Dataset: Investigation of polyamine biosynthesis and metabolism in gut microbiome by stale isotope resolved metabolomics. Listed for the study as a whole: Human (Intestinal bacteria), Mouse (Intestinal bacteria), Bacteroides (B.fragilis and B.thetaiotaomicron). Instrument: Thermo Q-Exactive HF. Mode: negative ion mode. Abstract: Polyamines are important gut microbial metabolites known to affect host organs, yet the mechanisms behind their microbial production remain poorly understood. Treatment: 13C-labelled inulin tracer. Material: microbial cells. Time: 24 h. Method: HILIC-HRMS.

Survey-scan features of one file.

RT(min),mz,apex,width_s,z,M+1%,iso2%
1.56,93.0322,4.3e5,3,-,-,-
1.56,61.9862,3.0e6,2,-,-,-
1.56,101.0584,1.6e6,2,-,-,-
1.57,167.9944,1.6e6,3,-,-,-
1.58,115.0740,1.1e6,2,-,-,-
1.58,59.0118,8.4e5,6,-,-,-
1.58,61.9944,5.3e5,5,-,-,-
1.59,61.9863,4.1e6,2,-,-,-
1.61,61.9862,2.9e6,2,-,-,-
1.61,93.0322,4.5e5,2,-,-,-
1.62,101.0584,1.6e6,3,-,-,-
1.62,68.9936,1.6e6,7,-,-,-
1.62,59.0118,7.3e5,6,-,-,-
1.62,62.9952,3.9e5,3,-,-,-
1.63,61.9862,3.1e6,6,-,-,-
1.63,115.0740,1.1e6,4,-,-,-
1.64,165.0384,1.0e6,1,-,-,-
1.67,165.0386,9.2e5,2,-,-,-
1.68,115.0740,1.1e6,5,-,-,-
1.69,65.0124,2.4e6,2,-,-,-
1.69,101.0584,1.5e6,5,-,-,-
1.70,165.0383,1.1e6,3,-,-,-
1.71,65.0124,2.6e6,6,-,-,-
1.71,59.0118,7.1e5,3,-,-,-
1.71,166.9844,3.6e5,14,-,-,-
1.72,557.4527,1.6e6,12,1,40,-
1.72,473.2783,1.2e6,13,1,34,6
1.72,555.4371,5.5e5,13,1,45,-
1.72,559.4691,4.9e5,12,1,34,-
1.74,61.9862,3.1e6,2,-,-,-
1.74,167.9944,1.8e6,4,-,-,-
1.76,115.0740,1.3e6,2,-,-,-
1.77,61.9863,2.5e6,1,-,-,-
1.77,167.9944,1.7e6,2,-,-,-
1.77,277.2147,5.2e5,14,-,-,-
1.77,68.9936,1.6e6,7,-,-,-
1.77,278.2226,1.4e6,15,2,39,-
1.77,59.0118,7.2e5,4,-,-,-
1.78,165.0383,1.1e6,4,-,-,-
1.81,65.0124,2.5e6,2,-,-,-
